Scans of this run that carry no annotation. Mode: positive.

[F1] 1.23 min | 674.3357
MZ = 674.3333; 589.2587; 578.3769; 473.2449; 472.2402; 458.2213; 456.5488; 455.2103; 454.2312; 445.2562; 444.2529; 374.1783; 373.1764; 362.1608; 357.0769; 355.1597; 342.0954; 327.1714; 325.1435; 321.1569; 316.1212; 297.1275; 258.1403; 258.1125; 254.1150; 245.0827; 240.1356; 230.1480; 211.1088; 203.1011; 183.1501; 173.1017; 155.0830; 152.0582; 101.1107; 84.0807
Intensity = 1000; 172; 137; 153; 890; 133; 128; 275; 192; 185; 636; 194; 169; 135; 133; 375; 128; 213; 162; 172; 165; 128; 192; 181; 192; 158; 343; 174; 178; 716; 176; 151; 188; 316; 194; 554

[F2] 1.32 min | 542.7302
MZ = 472.1893; 470.1997; 467.1716; 466.1660; 457.6660; 454.1553; 444.2080; 437.4796; 433.1825; 426.2026; 416.1196; 400.2395; 393.1874; 383.9641; 358.1958; 357.1761; 316.0475; 305.1474; 285.1185; 280.1071; 265.0110; 248.0972; 240.0966; 223.0658; 188.0997; 187.1075; 187.0755; 175.1144; 171.0788; 157.1289; 145.0538; 136.0740; 127.0872; 102.0566; 90.0591; 86.0620
Intensity = 124; 120; 154; 124; 122; 134; 171; 156; 144; 124; 120; 168; 134; 132; 141; 654; 134; 120; 346; 149; 120; 132; 193; 219; 151; 1000; 139; 151; 366; 190; 139; 122; 329; 239; 149; 378

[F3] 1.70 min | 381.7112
MZ = 368.2330; 367.2088; 354.1867; 351.1671; 343.2276; 301.1030; 244.1644; 240.1315; 239.1486; 239.1107; 215.1407; 211.1122; 203.1054; 189.0876; 186.1254; 185.0628; 182.0982; 181.0983; 171.0756; 158.0928; 158.0475; 155.0847; 147.0431; 146.0938; 136.0756; 132.0121; 130.1069; 129.1021; 128.0818; 120.0789; 119.0495; 110.0681; 91.0522; 86.0583; 84.0793; 84.0462
Intensity = 35; 39; 39; 87; 43; 41; 37; 168; 88; 61; 352; 36; 41; 38; 62; 64; 38; 117; 37; 49; 41; 50; 51; 71; 1000; 41; 47; 416; 50; 51; 69; 60; 85; 67; 115; 115

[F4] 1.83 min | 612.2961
MZ = 612.2982; 610.2677; 523.7469; 512.2414; 511.2513; 499.7958; 497.2817; 471.0733; 456.4049; 455.2272; 454.2282; 448.7259; 444.8140; 437.4934; 437.2275; 407.4418; 367.1606; 366.0537; 358.1531; 357.1778; 351.9630; 331.9630; 322.1165; 317.8343; 301.1439; 268.1337; 257.1337; 256.1242; 255.9800; 238.1311; 219.1364; 187.1132; 157.1400; 127.0842; 112.0921; 101.0694
Intensity = 174; 96; 110; 114; 154; 106; 90; 126; 86; 470; 1000; 96; 92; 96; 90; 116; 124; 112; 92; 300; 84; 98; 86; 88; 108; 104; 84; 92; 84; 196; 126; 216; 98; 112; 98; 86

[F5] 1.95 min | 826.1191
MZ = 623.0343; 622.0280; 206.0992; 205.0960; 189.0755; 188.0701; 146.0594
Intensity = 184; 1000; 48; 124; 50; 322; 45

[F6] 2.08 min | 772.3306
MZ = 755.3126; 721.4055; 616.1691; 610.1812; 602.2079; 556.2228; 535.2189; 495.5596; 492.1111; 486.0481; 481.1463; 469.0981; 455.2313; 429.1671; 428.1498; 402.0515; 377.1815; 369.1697; 357.1235; 329.1640; 324.1324; 310.1515; 255.1362; 246.0940; 229.0582; 228.0938; 227.0788; 218.1293; 205.0953; 201.0653; 188.0716; 167.0811; 140.0738; 136.0630; 114.0413; 87.0550
Intensity = 92; 134; 112; 134; 92; 88; 88; 123; 92; 110; 88; 103; 101; 239; 371; 134; 101; 143; 1000; 88; 90; 154; 101; 191; 158; 94; 191; 112; 154; 103; 246; 96; 143; 195; 125; 112

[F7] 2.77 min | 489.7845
MZ = 454.2559; 453.2428; 437.2142; 436.2282; 425.2554; 409.2148; 399.1824; 398.6794; 376.1730; 357.1844; 349.1511; 342.1627; 341.1603; 340.1629; 327.2114; 326.2077; 326.1351; 323.1418; 312.1633; 263.1404; 230.1577; 229.1539; 228.1330; 226.1194; 226.0846; 225.0987; 213.1284; 201.1245; 200.1380; 198.1243; 195.1174; 174.1311; 173.1295; 120.0801; 115.0877; 86.0965
Intensity = 98; 403; 57; 47; 259; 61; 56; 68; 58; 62; 46; 48; 99; 816; 148; 670; 77; 65; 97; 70; 122; 1000; 73; 561; 47; 60; 70; 96; 56; 124; 55; 47; 574; 50; 87; 197

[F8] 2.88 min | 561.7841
MZ = 527.2883; 519.2523; 512.7439; 512.2524; 502.2631; 431.7263; 431.2177; 430.7175; 422.2079; 387.2139; 365.2183; 361.1855; 360.1922; 337.2240; 264.1385; 263.1393; 246.1283; 245.1267; 236.1459; 235.1444; 230.1125; 229.1597; 218.1359; 217.1324; 171.1510; 137.0790; 136.0755; 129.1025; 120.0824; 86.0975
Intensity = 68; 30; 33; 37; 31; 53; 190; 163; 41; 43; 44; 30; 45; 71; 57; 151; 48; 263; 86; 520; 136; 39; 110; 506; 51; 135; 1000; 31; 33; 53

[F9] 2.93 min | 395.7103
MZ = 391.1977; 349.3918; 335.7942; 327.1338; 324.1553; 318.1483; 315.1178; 302.1553; 293.1751; 291.1477; 290.1498; 286.1779; 261.1253; 252.1380; 246.1306; 245.1293; 239.1275; 233.1285; 230.1593; 229.1544; 227.0496; 218.1383; 217.1346; 211.1427; 200.1761; 183.1481; 180.1112; 158.0598; 155.0825; 150.0590; 138.0665; 136.0777; 127.0863; 125.0746; 120.0818; 91.0562
Intensity = 228; 132; 142; 123; 128; 237; 132; 187; 110; 137; 194; 183; 308; 251; 235; 584; 288; 560; 158; 747; 114; 260; 730; 119; 105; 226; 112; 142; 418; 114; 107; 493; 274; 110; 1000; 425

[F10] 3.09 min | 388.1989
MZ = 385.1706; 375.6601; 368.6705; 361.6704; 360.6657; 360.1620; 359.6734; 346.6655; 346.1709; 345.6700; 344.1740; 337.1483; 305.1549; 300.1017; 299.1230; 297.1444; 285.0825; 251.1213; 245.0953; 242.1185; 227.1012; 199.1421; 197.1232; 172.1526; 171.1490; 149.1104
Intensity = 124; 245; 656; 268; 141; 331; 160; 160; 115; 108; 113; 113; 164; 169; 113; 429; 113; 111; 136; 156; 175; 165; 131; 167; 1000; 111

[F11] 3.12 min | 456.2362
MZ = 421.1842; 405.2099; 400.1865; 384.2266; 383.2343; 381.2230; 359.1105; 325.1612; 285.1205; 274.1712; 264.1399; 263.1398; 244.1406; 237.1228; 236.1464; 235.1460; 229.1532; 217.1301; 187.1424; 144.0824; 137.0775; 136.0748; 136.0472; 133.9709; 120.0850; 104.0511; 84.0758
Intensity = 32; 123; 33; 40; 35; 47; 30; 30; 38; 31; 30; 95; 39; 36; 62; 357; 32; 73; 31; 33; 231; 1000; 37; 32; 61; 38; 31

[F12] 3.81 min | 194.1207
MZ = 194.1194; 160.8984; 155.8960; 153.1354; 149.1122; 136.0500; 135.0435; 127.9246; 123.9621; 118.9202; 108.0491; 107.0507; 106.9631
Intensity = 134; 46; 42; 38; 66; 63; 1000; 37; 44; 33; 67; 418; 44

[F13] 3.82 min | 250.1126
MZ = 232.1265; 224.0142; 194.0553; 189.9189; 184.0549; 182.0485; 181.8662; 166.0271; 165.0222; 146.0119; 145.0246; 134.0443; 127.0058; 120.0807; 115.9614; 109.0535; 107.0385; 105.0332; 98.0579
Intensity = 76; 55; 114; 84; 104; 1000; 70; 73; 162; 58; 68; 417; 50; 55; 84; 79; 60; 68; 81

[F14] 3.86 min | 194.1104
MZ = 192.1380; 192.1015; 163.0696; 149.0489; 135.0450; 132.9803; 123.0869; 121.0797; 107.0482; 100.9878; 98.0562; 91.0566
Intensity = 62; 74; 100; 41; 1000; 146; 57; 119; 692; 65; 62; 69

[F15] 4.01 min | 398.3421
MZ = 398.3426; 379.1719; 360.8633; 358.9640; 327.1917; 316.9311; 289.9785; 287.9122; 265.1051; 205.1336; 194.9381; 186.2227; 171.0727; 168.9553; 164.9220; 163.1080; 158.9272; 155.9567; 135.0816; 98.1000
Intensity = 1000; 61; 47; 51; 33; 58; 47; 39; 47; 68; 52; 55; 55; 41; 29; 43; 47; 34; 44; 66

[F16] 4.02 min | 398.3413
MZ = 398.3425; 376.9531; 361.0670; 351.1715; 348.1518; 328.9987; 328.8309; 319.8724; 313.0313; 308.8882; 302.8728; 300.1266; 276.8766; 265.9470; 242.9062; 241.0903; 240.8841; 233.0405; 230.0840; 223.7916; 212.9215; 212.8952; 212.1618; 186.9177; 160.9279; 142.0192; 133.9653; 131.9718
Intensity = 1000; 46; 120; 85; 101; 72; 51; 40; 57; 79; 110; 85; 75; 85; 57; 85; 68; 53; 72; 39; 96; 72; 66; 74; 96; 39; 90; 116

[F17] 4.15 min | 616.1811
MZ = 616.1733; 602.0155; 558.1819; 558.0165; 557.1707; 556.1840; 555.1597; 540.0080; 499.2706; 498.1439; 490.4069; 477.9907; 475.9810; 455.9809; 447.2216; 445.9884; 424.7578; 413.9819; 395.9490; 368.8854; 362.6640; 351.9592; 333.9438; 315.0215; 267.9362; 265.0831; 262.9408; 261.1526; 252.1784; 247.9426; 232.9832; 213.0803; 185.1636; 136.0610; 111.1009; 80.9464
Intensity = 1000; 93; 196; 352; 223; 156; 98; 491; 125; 169; 112; 242; 130; 105; 103; 98; 110; 200; 105; 125; 98; 149; 203; 110; 108; 100; 125; 93; 93; 93; 103; 103; 95; 90; 98; 93

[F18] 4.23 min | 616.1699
MZ = 614.2173; 573.1562; 558.1655; 557.1681; 539.9977; 519.1298; 495.9923; 477.9929; 474.8213; 461.3463; 457.0822; 444.1602; 415.9784; 414.9495; 413.9715; 395.9639; 384.9759; 371.9700; 351.9512; 323.9759; 306.9389; 289.9418; 280.8856; 272.9776; 263.9456; 258.9224; 252.9937; 246.9179; 239.1210; 229.9793; 226.0863; 214.1034; 197.0790; 129.0996; 120.0045; 110.0734
Intensity = 345; 493; 602; 777; 939; 243; 237; 1000; 237; 365; 243; 446; 818; 250; 507; 250; 311; 243; 304; 270; 297; 250; 277; 237; 270; 324; 460; 243; 331; 392; 297; 264; 412; 264; 500; 284

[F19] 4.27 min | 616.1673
MZ = 614.1957; 586.6584; 562.1904; 558.1650; 558.0148; 557.1608; 556.1617; 539.9990; 528.1575; 498.1545; 496.1476; 478.0032; 475.9962; 474.5301; 455.9762; 416.7570; 413.9725; 393.9742; 361.0372; 357.2110; 351.9465; 347.9693; 344.1595; 333.9474; 328.0283; 308.9389; 294.8938; 289.9393; 272.1508; 268.9622; 263.9478; 199.1511; 164.9211; 162.9186; 157.0834; 120.9860
Intensity = 409; 236; 173; 1000; 551; 605; 342; 413; 191; 187; 204; 200; 440; 187; 293; 204; 271; 538; 191; 200; 178; 173; 191; 405; 173; 213; 187; 320; 169; 169; 213; 267; 196; 213; 209; 187

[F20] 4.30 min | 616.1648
MZ = 614.1583; 572.1457; 559.1614; 558.0165; 557.1716; 540.2855; 540.0051; 498.1457; 495.9952; 477.9876; 471.2887; 455.9807; 440.1516; 415.9611; 413.9778; 395.9761; 393.9890; 373.9606; 371.9067; 366.9565; 351.9628; 344.8165; 331.9517; 289.9441; 287.9428; 266.9216; 256.9604; 250.9109; 246.9404; 246.9182; 202.1194; 176.1152; 172.1152; 158.9630; 148.0369; 132.0442
Intensity = 140; 118; 195; 308; 464; 220; 1000; 124; 151; 651; 129; 228; 113; 110; 214; 214; 179; 126; 126; 148; 214; 107; 223; 137; 217; 159; 115; 157; 173; 151; 118; 110; 137; 129; 148; 135

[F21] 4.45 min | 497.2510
MZ = 485.2506; 482.2664; 468.1819; 467.2228; 454.2126; 452.2492; 451.9345; 451.2429; 449.2025; 445.2225; 444.1875; 443.1531; 435.2389; 434.1324; 431.2676; 431.2207; 431.1458; 428.2194; 426.1805; 425.8607; 423.1810; 416.2161; 404.1675; 369.9600; 359.1404; 351.1848; 348.0156; 346.1871; 336.2419; 274.0963; 185.0920; 173.1364; 158.9656; 133.9718
Intensity = 58; 50; 45; 36; 69; 285; 69; 1000; 39; 175; 39; 49; 40; 39; 37; 49; 37; 43; 31; 38; 37; 37; 54; 45; 61; 54; 59; 40; 37; 42; 44; 43; 130; 37

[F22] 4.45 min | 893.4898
MZ = 874.4707; 873.4967; 873.2369; 859.8221; 858.5021; 853.5210; 852.5092; 851.4911; 844.0167; 796.3455; 778.6735; 764.4263; 741.3483; 691.3539; 659.8464; 645.3088; 594.7690; 541.2670; 537.2973; 506.2852; 491.2141; 489.2224; 488.2214; 487.2190; 487.1189; 485.2085; 464.1471; 452.2510; 451.2356; 430.2604; 429.2708; 427.2257; 389.2532; 353.2546; 185.0873; 112.1111
Intensity = 92; 103; 97; 88; 97; 101; 94; 92; 107; 94; 134; 94; 99; 95; 111; 97; 97; 90; 130; 101; 147; 632; 303; 1000; 92; 113; 94; 164; 237; 99; 137; 88; 109; 143; 90; 118

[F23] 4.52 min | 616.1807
MZ = 616.1769; 613.3564; 572.1533; 558.1685; 558.0189; 557.1591; 556.1690; 555.7313; 540.0097; 509.2009; 503.1814; 498.0811; 496.1570; 496.0035; 490.2581; 478.0022; 456.0015; 438.8137; 393.9664; 387.0468; 380.6737; 378.8551; 353.9333; 352.8594; 346.9231; 331.9523; 319.0554; 311.9496; 309.9543; 291.9343; 242.1878; 234.9911; 186.9415; 164.0149; 118.9745; 84.0794
Intensity = 1000; 147; 185; 353; 156; 724; 124; 171; 344; 229; 118; 118; 209; 124; 197; 129; 112; 115; 132; 109; 138; 118; 153; 121; 162; 115; 144; 150; 156; 194; 115; 115; 121; 147; 171; 159

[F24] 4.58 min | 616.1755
MZ = 614.2065; 581.1580; 573.1721; 560.4122; 558.1636; 557.1631; 555.1378; 543.8643; 543.1844; 540.0165; 539.9740; 477.9913; 475.9937; 463.2371; 455.9900; 434.8171; 425.0799; 415.9679; 413.9804; 368.1029; 347.8883; 333.9510; 309.9535; 304.0474; 291.0322; 269.9377; 233.0652; 220.9359; 215.1069; 215.0465; 214.9170; 205.0950; 196.9801; 147.9983; 141.1028; 130.1053
Intensity = 325; 208; 357; 234; 611; 1000; 240; 234; 312; 552; 390; 844; 435; 253; 364; 273; 331; 266; 507; 279; 247; 305; 260; 240; 208; 227; 214; 253; 201; 318; 273; 266; 383; 279; 520; 273

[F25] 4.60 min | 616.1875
MZ = 616.1836; 614.1802; 614.1494; 560.1541; 558.1777; 558.0155; 557.1680; 553.0018; 540.0057; 499.1692; 477.9856; 456.0618; 455.9918; 447.1619; 435.9829; 426.0321; 420.2254; 415.9810; 397.2099; 395.9657; 391.9848; 371.9654; 349.9684; 331.9561; 329.9615; 297.9005; 285.1388; 280.1067; 270.9885; 250.9156; 231.9009; 229.1621; 222.8797; 204.9108; 177.1091; 167.9990
Intensity = 978; 230; 204; 165; 291; 335; 613; 174; 1000; 309; 222; 230; 230; 239; 252; 248; 178; 278; 187; 178; 165; 483; 322; 396; 300; 209; 300; 261; 170; 213; 170; 209; 187; 183; 209; 209

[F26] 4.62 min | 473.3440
MZ = 473.3446; 471.0582; 458.9680; 449.0522; 447.2618; 430.2598; 406.9878; 395.1130; 374.8786; 347.9267; 339.9537; 337.7771; 328.8716; 270.1549; 259.0594; 257.0054; 256.8613; 230.8817; 228.9182; 201.9538; 194.8804; 185.0369; 179.1386; 176.8962; 168.9315; 147.0473; 141.0192; 124.9511; 120.0852; 112.0859; 98.9617; 97.9943; 86.0966
Intensity = 1000; 39; 27; 51; 25; 60; 34; 35; 36; 23; 35; 23; 36; 39; 32; 46; 45; 35; 42; 44; 61; 30; 40; 49; 24; 48; 48; 54; 48; 54; 38; 46; 55

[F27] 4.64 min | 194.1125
MZ = 178.9053; 177.0154; 155.0849; 150.1044; 149.1348; 136.0472; 135.0436; 131.9435; 119.0470; 110.9532; 109.0995; 107.0483; 98.0588; 95.0478
Intensity = 47; 55; 47; 49; 60; 41; 1000; 32; 56; 64; 55; 580; 56; 36

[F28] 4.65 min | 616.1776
MZ = 616.1752; 614.1786; 613.3294; 602.0313; 575.1786; 573.1468; 559.1205; 558.1672; 557.9647; 557.1606; 553.2296; 543.1555; 540.0140; 528.2471; 516.8565; 499.1607; 475.9961; 461.7629; 457.9774; 455.9909; 455.2689; 438.2805; 415.9643; 414.9903; 414.9236; 413.9829; 351.9613; 336.8235; 308.9495; 306.8799; 288.9225; 275.0371; 274.9255; 270.0091; 230.1100; 226.9547
Intensity = 1000; 171; 95; 68; 64; 74; 68; 146; 76; 371; 85; 70; 221; 89; 74; 68; 113; 78; 66; 95; 66; 70; 66; 78; 80; 95; 78; 109; 124; 93; 70; 72; 155; 76; 68; 66

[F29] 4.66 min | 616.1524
MZ = 614.1773; 614.1459; 594.8163; 576.9327; 572.1207; 571.2039; 569.8899; 558.1583; 557.1612; 556.8845; 555.1674; 554.1311; 550.8726; 540.3510; 540.0306; 494.9250; 489.8586; 487.9892; 484.8983; 474.8591; 436.9749; 435.9250; 429.2635; 416.8494; 414.9646; 413.8949; 400.9164; 364.8950; 318.2303; 310.0170; 302.9650; 300.9002; 272.8749; 268.1453; 235.0900; 227.0619
Intensity = 824; 374; 439; 473; 494; 626; 418; 374; 1000; 494; 418; 374; 429; 330; 626; 527; 418; 352; 352; 363; 374; 341; 352; 439; 450; 319; 319; 418; 450; 330; 494; 385; 484; 385; 429; 319

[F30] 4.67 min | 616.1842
MZ = 616.1797; 559.1696; 558.1605; 558.0115; 557.1647; 540.0027; 498.1501; 477.9923; 476.0100; 459.1952; 457.9941; 455.9912; 415.9704; 413.9762; 410.8853; 393.9692; 391.9865; 379.0481; 374.9661; 349.9597; 333.9536; 311.9495; 299.0418; 287.9562; 276.9422; 271.0186; 253.1070; 223.0022; 213.8943; 190.9267; 183.1133; 177.0118; 153.9265; 110.0687; 107.0499; 103.9898
Intensity = 1000; 98; 89; 340; 598; 372; 185; 496; 111; 108; 85; 143; 230; 94; 79; 279; 81; 143; 98; 85; 143; 85; 102; 92; 89; 83; 79; 106; 92; 81; 79; 89; 96; 92; 87; 91

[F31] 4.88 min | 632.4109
MZ = 484.2695; 483.2614; 466.2596; 465.2545; 449.2470; 448.2495; 447.2448; 432.2776; 431.2758; 419.2621; 410.2589; 374.2756; 373.2716; 356.2672; 355.2627; 245.1571
Intensity = 49; 75; 76; 210; 32; 42; 241; 104; 331; 32; 38; 58; 201; 336; 1000; 41

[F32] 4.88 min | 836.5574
MZ = 449.2878; 432.2806; 431.2774; 373.2733; 355.2621
Intensity = 60; 188; 1000; 58; 41

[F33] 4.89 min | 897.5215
MZ = 856.5345; 824.9636; 662.3804; 492.2337; 491.2359; 490.2436; 489.2357; 488.1978; 472.2848; 465.2505; 454.2571; 453.2581; 437.2488; 432.2755; 431.2765; 411.1887; 355.2561; 213.1578; 205.1101; 130.0667; 121.0842; 120.0844; 82.9439; 80.9455
Intensity = 37; 38; 79; 115; 356; 326; 1000; 32; 38; 61; 32; 101; 32; 73; 169; 40; 44; 34; 31; 36; 48; 38; 43; 50

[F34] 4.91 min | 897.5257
MZ = 862.7886; 862.5500; 857.5368; 855.5225; 839.5045; 835.0165; 825.4135; 805.0790; 754.9849; 712.3481; 701.0635; 695.8665; 693.9722; 665.3907; 597.3057; 593.2518; 560.2673; 547.3149; 502.7816; 491.2344; 490.2401; 489.2376; 454.2527; 453.2547; 432.7182; 380.9490; 376.9667; 330.9821; 296.1266; 276.9041; 226.9518; 226.1518; 226.1174; 186.0856; 82.9412; 80.9498
Intensity = 57; 107; 142; 85; 98; 57; 87; 69; 63; 60; 57; 55; 63; 60; 77; 60; 74; 65; 90; 509; 427; 1000; 104; 226; 69; 73; 77; 54; 57; 79; 103; 54; 54; 58; 57; 134

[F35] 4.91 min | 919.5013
MZ = 919.4980; 888.5010; 886.1490; 883.4959; 877.5203; 874.9951; 866.4486; 828.6089; 798.3149; 755.0928; 710.1073; 694.3799; 665.3176; 581.1877; 578.9382; 559.3449; 521.2364; 516.7388; 516.2579; 514.2292; 513.2186; 511.2217; 505.2070; 453.2617; 434.2583; 431.2725; 355.2447; 301.2105; 231.1153; 231.0985; 230.1097; 203.1150; 171.1121; 171.0793; 129.0636; 122.9803
Intensity = 311; 95; 91; 141; 193; 104; 93; 87; 102; 114; 85; 106; 104; 118; 120; 79; 79; 93; 79; 195; 131; 1000; 81; 253; 85; 81; 81; 81; 95; 77; 93; 77; 116; 83; 87; 95

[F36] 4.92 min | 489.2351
MZ = 489.2284; 483.2616; 469.2390; 467.2524; 466.2509; 465.2549; 454.2532; 453.2552; 448.3040; 448.2531; 447.2401; 438.2326; 432.2733; 432.2427; 431.2762; 430.2472; 429.2308; 420.2313; 414.2787; 393.2221; 392.2388; 359.8488; 355.2617; 353.2437; 337.2494; 296.2500; 279.0483; 255.2097; 238.2525; 227.1822; 201.1660; 178.9982; 131.0898; 83.0609; 82.9445; 80.9474
Intensity = 98; 437; 153; 156; 231; 648; 226; 1000; 95; 304; 809; 158; 246; 98; 766; 126; 327; 171; 111; 168; 148; 103; 146; 136; 216; 158; 118; 128; 118; 98; 111; 106; 126; 116; 625; 653

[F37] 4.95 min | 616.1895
MZ = 600.1229; 583.1473; 572.1609; 569.1863; 558.0192; 557.1595; 550.2017; 540.0038; 532.2147; 521.2546; 521.1707; 513.2177; 512.2377; 505.1988; 477.9865; 453.2584; 436.8419; 432.2758; 415.9749; 411.9724; 351.8498; 334.9264; 334.7307; 291.9326; 288.9211; 287.9479; 274.9335; 246.0051; 243.0543; 227.9268; 211.1411; 211.0357; 197.1328; 172.0753; 164.1087; 141.9905
Intensity = 196; 237; 418; 273; 273; 876; 222; 1000; 304; 304; 206; 309; 278; 350; 783; 294; 196; 314; 180; 191; 278; 206; 242; 247; 335; 386; 283; 247; 217; 206; 196; 242; 273; 366; 232; 186

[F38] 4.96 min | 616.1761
MZ = 616.1772; 572.1672; 569.1752; 558.1669; 558.0137; 557.1616; 540.0027; 534.9205; 498.1451; 477.9957; 458.8818; 453.2491; 438.2738; 434.1955; 415.9687; 411.9836; 393.9751; 353.9476; 349.9691; 349.0873; 332.9434; 310.9939; 309.9525; 288.9360; 269.9453; 252.9257; 228.9630; 221.0762; 207.1460; 206.9706; 204.9708; 190.2283; 167.0817; 163.9755; 98.9874; 88.9522
Intensity = 1000; 123; 59; 313; 69; 449; 278; 53; 50; 170; 55; 74; 54; 70; 101; 65; 55; 72; 64; 61; 97; 53; 50; 50; 59; 72; 50; 77; 61; 76; 49; 62; 51; 53; 53; 50

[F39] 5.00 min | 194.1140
MZ = 194.1175; 192.1014; 188.9225; 136.0457; 135.0443; 121.0729; 108.0540; 107.0502; 100.9344; 98.0607
Intensity = 76; 36; 37; 103; 1000; 51; 36; 321; 41; 37

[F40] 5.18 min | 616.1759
MZ = 616.1808; 614.1751; 613.5962; 603.1588; 602.0178; 577.0268; 572.1533; 558.2778; 558.1667; 558.1261; 557.1595; 555.1754; 548.3036; 541.8928; 540.0035; 535.6414; 500.1382; 477.9859; 475.9874; 420.8560; 418.9813; 416.0164; 414.9632; 413.2466; 366.9130; 364.8559; 342.8946; 290.9712; 282.8931; 280.9151; 278.9248; 274.9419; 266.9301; 262.9152; 204.9089; 90.9790
Intensity = 1000; 149; 30; 32; 34; 36; 59; 33; 191; 29; 567; 30; 29; 31; 86; 32; 35; 64; 90; 32; 41; 35; 32; 35; 31; 30; 34; 39; 35; 35; 33; 35; 40; 40; 53; 44

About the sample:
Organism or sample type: Fusobacterium ulcerans
Acquired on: maXis
Preparation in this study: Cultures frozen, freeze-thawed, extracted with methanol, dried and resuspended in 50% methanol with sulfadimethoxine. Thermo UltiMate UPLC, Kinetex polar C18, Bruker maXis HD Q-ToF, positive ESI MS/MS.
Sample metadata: medium: reinforced clostridial medium with bile salts; extract: methanol; material: bacterial culture; strain: Fusobacterium ulcerans, 12_1B; time: 72 h anaerobic incubation; method: polar C18 reverse phase, positive ESI, maXis Q-ToF
Title: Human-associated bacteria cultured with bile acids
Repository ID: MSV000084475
